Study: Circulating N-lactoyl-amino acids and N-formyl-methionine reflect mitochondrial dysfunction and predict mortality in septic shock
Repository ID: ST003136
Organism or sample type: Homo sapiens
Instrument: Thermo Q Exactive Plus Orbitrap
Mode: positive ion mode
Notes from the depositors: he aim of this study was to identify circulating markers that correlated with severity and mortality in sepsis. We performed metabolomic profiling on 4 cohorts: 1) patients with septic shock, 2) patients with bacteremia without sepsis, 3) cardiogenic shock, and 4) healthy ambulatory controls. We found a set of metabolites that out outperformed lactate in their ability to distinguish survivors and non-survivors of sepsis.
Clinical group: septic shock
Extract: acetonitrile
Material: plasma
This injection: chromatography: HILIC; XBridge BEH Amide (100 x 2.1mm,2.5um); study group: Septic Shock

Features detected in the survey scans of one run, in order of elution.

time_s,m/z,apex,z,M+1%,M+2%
131,340.209,3.1e5,-,-,-
131,608.435,2.6e5,-,-,-
131,400.233,2.5e5,-,-,-
131,116.071,2.3e5,-,-,-
131,317.138,2.2e5,-,-,-
131,104.107,1.7e5,-,-,-
131,480.344,1.6e5,-,-,-
131,167.074,1.5e5,-,-,-
131,482.294,1.4e5,-,-,-
131,77.380,1.4e5,-,-,-
131,359.126,1.2e5,-,-,-
132,401.262,1.5e6,2,43,-
132,568.339,1.2e6,1,35,-
132,740.463,1.0e6,1,37,-
132,676.005,9.8e5,1,24,-
132,546.354,8.1e5,1,37,-
132,416.227,7.7e5,1,27,-
132,597.287,6.9e5,1,29,-
132,342.264,6.6e5,-,-,-
132,510.355,5.9e5,1,36,-
132,72.488,5.3e5,-,-,-
132,784.489,3.7e5,1,41,-
132,344.280,3.4e5,-,-,-
132,104.071,3.1e5,-,-,-
132,391.284,2.4e5,-,-,-
132,305.153,2.3e5,-,-,-
132,555.353,1.9e5,-,-,-
132,550.386,1.8e5,-,-,-
132,371.237,1.4e5,-,-,-
132,658.286,1.4e5,-,-,-
132,356.280,1.3e5,-,-,-
132,337.165,1.3e5,-,-,-
132,812.671,1.2e5,-,-,-
132,417.320,1.2e5,-,-,-
132,189.127,1.1e5,-,-,-
132,150.100,1.0e5,-,-,-
132,274.183,8.8e4,-,-,-
132,163.112,7.7e4,-,-,-
133,423.274,8.0e5,2,58,-
133,508.376,4.8e5,-,-,-
133,511.829,1.6e5,-,-,-
133,98.984,1.4e5,-,-,-
133,785.588,1.0e5,-,-,-
135,211.108,2.4e5,-,-,-
135,445.790,2.3e5,-,-,-
135,398.275,8.8e4,-,-,-
136,178.131,7.6e5,-,-,-
136,318.161,5.5e5,1,18,-
136,90.536,3.8e5,-,-,-
136,80.364,3.7e5,-,-,-
136,130.159,2.9e5,-,-,-
136,828.515,1.6e5,-,-,-
136,578.392,1.3e5,-,-,-
136,240.159,1.1e5,-,-,-
136,378.146,1.1e5,-,-,-
136,152.071,1.1e5,-,-,-
136,205.122,1.0e5,-,-,-
136,555.855,9.9e4,-,-,-
136,90.787,9.8e4,-,-,-
136,128.071,8.4e4,-,-,-
137,362.121,8.1e5,1,17,-
137,372.174,5.5e5,1,17,-
137,362.114,4.0e5,-,-,-
137,361.926,2.5e5,-,-,-
137,261.103,1.8e5,-,-,-
137,438.298,1.7e5,-,-,-
137,403.177,1.7e5,-,-,-
137,336.152,1.5e5,-,-,-
137,330.265,1.2e5,-,-,-
137,599.882,1.1e5,-,-,-
137,273.063,9.7e4,-,-,-
137,85.028,6.7e4,-,-,-
138,344.140,1.1e6,1,21,-
138,360.135,2.8e5,-,-,-
138,157.097,2.2e5,-,-,-
138,241.093,2.0e5,-,-,-
138,154.063,1.3e5,-,-,-
138,108.044,1.0e5,-,-,-
138,123.092,9.9e4,-,-,-
138,119.090,5.7e4,-,-,-
139,340.248,4.1e5,1,20,-
139,130.086,3.3e5,-,-,-
139,362.382,3.1e5,-,-,-
139,554.393,2.6e5,-,-,-
139,219.138,2.3e5,-,-,-
139,181.579,2.1e5,-,-,-
139,361.915,1.9e5,-,-,-
139,104.107,1.8e5,-,-,-
139,80.476,1.7e5,-,-,-
139,471.196,1.4e5,-,-,-
139,141.102,9.5e4,-,-,-
139,478.974,9.4e4,-,-,-
139,317.057,8.2e4,-,-,-
139,97.040,7.8e4,-,-,-
139,548.274,7.7e4,-,-,-
140,353.159,1.4e6,1,26,-
140,136.039,1.4e6,1,7,-
140,482.324,1.1e6,1,24,-
140,542.322,1.0e6,-,-,-
140,328.248,8.8e5,-,-,-
140,189.106,8.3e5,1,9,-
140,400.107,7.3e5,1,17,-
140,149.096,7.2e5,-,-,-
140,495.327,5.5e5,-,-,-
140,154.050,5.5e5,-,-,-
140,467.301,4.8e5,-,-,-
140,80.364,4.3e5,-,-,-
140,445.288,4.1e5,1,31,-
140,499.348,3.3e5,-,-,-
140,496.302,2.8e5,-,-,-
140,508.340,1.8e5,-,-,-
140,509.380,1.7e5,-,-,-
140,267.145,1.5e5,-,-,-
140,455.296,1.5e5,-,-,-
140,489.816,1.5e5,-,-,-
140,259.177,1.5e5,-,-,-
140,90.091,1.4e5,-,-,-
140,157.975,1.3e5,-,-,-
140,535.299,1.1e5,-,-,-
140,339.236,1.1e5,-,-,-
140,465.100,9.9e4,-,-,-
140,621.393,9.8e4,-,-,-
140,412.305,9.2e4,-,-,-
140,124.083,9.1e4,-,-,-
140,94.065,9.0e4,-,-,-
140,256.263,7.5e4,-,-,-
140,199.180,7.2e4,-,-,-
140,90.662,7.0e4,-,-,-
140,992.674,5.8e4,-,-,-
140,734.568,5.7e4,-,-,-
140,105.336,4.7e4,-,-,-
142,502.292,1.2e6,1,28,-
142,183.113,8.2e5,1,14,-
142,468.308,5.6e5,1,24,-
142,177.066,3.4e5,-,-,-
142,200.997,2.0e5,-,-,-
142,72.081,2.0e5,-,-,-
142,558.295,1.4e5,-,-,-
142,562.267,1.2e5,-,-,-
142,745.276,1.0e5,-,-,-
142,124.076,8.9e4,-,-,-
142,643.406,8.5e4,-,-,-
142,176.071,7.5e4,-,-,-
143,386.181,1.3e6,1,19,-
143,175.048,4.2e5,-,-,-
143,160.097,3.2e5,-,-,-
143,311.070,1.7e5,-,-,-
143,577.366,1.5e5,2,89,-
143,599.380,1.4e5,-,-,-
143,319.165,7.4e4,-,-,-
143,599.285,5.2e4,-,-,-
144,480.309,1.1e6,1,27,-
144,335.149,7.8e5,-,-,-
144,195.138,6.4e5,-,-,-
144,454.293,5.7e5,-,-,-
144,80.049,4.6e5,-,-,-
144,482.360,4.1e5,1,33,15
144,338.232,3.9e5,-,-,-
144,511.328,2.6e5,-,-,-
144,194.081,2.3e5,-,-,-
144,500.275,1.8e5,-,-,-
144,111.044,1.7e5,-,-,-
144,238.107,1.7e5,-,-,-
144,533.842,1.2e5,-,-,-
144,313.085,1.2e5,-,-,-
144,151.061,8.9e4,-,-,-
144,449.624,7.2e4,-,-,-
144,205.086,6.7e4,-,-,-
144,235.173,6.3e4,-,-,-
144,212.077,6.3e4,-,-,-
144,911.251,5.7e4,-,-,-
144,898.783,5.5e4,-,-,-
144,218.093,5.4e4,-,-,-
144,162.112,5.0e4,-,-,-
144,465.285,4.6e4,-,-,-
145,135.080,4.4e5,-,-,-
145,107.049,4.2e5,-,-,-
145,329.251,1.7e5,-,-,-
145,104.992,1.0e5,-,-,-
145,137.046,9.2e4,-,-,-
145,621.894,8.4e4,-,-,-
145,185.092,8.3e4,-,-,-
145,147.076,6.9e4,-,-,-
145,95.024,6.1e4,-,-,-
145,162.055,5.8e4,-,-,-
145,179.134,5.0e4,-,-,-
146,175.112,2.2e5,-,-,-
146,129.066,1.7e5,-,-,-
146,251.077,9.8e4,-,-,-
146,133.065,8.9e4,-,-,-
146,333.051,8.0e4,-,-,-
146,247.111,4.9e4,-,-,-
146,112.051,4.7e4,-,-,-
147,129.102,1.5e5,-,-,-
147,109.032,9.9e4,-,-,-
147,305.186,8.6e4,-,-,-
147,105.070,6.8e4,-,-,-
147,270.043,5.9e4,-,-,-
147,402.104,4.7e4,-,-,-
149,74.096,8.0e5,-,-,-
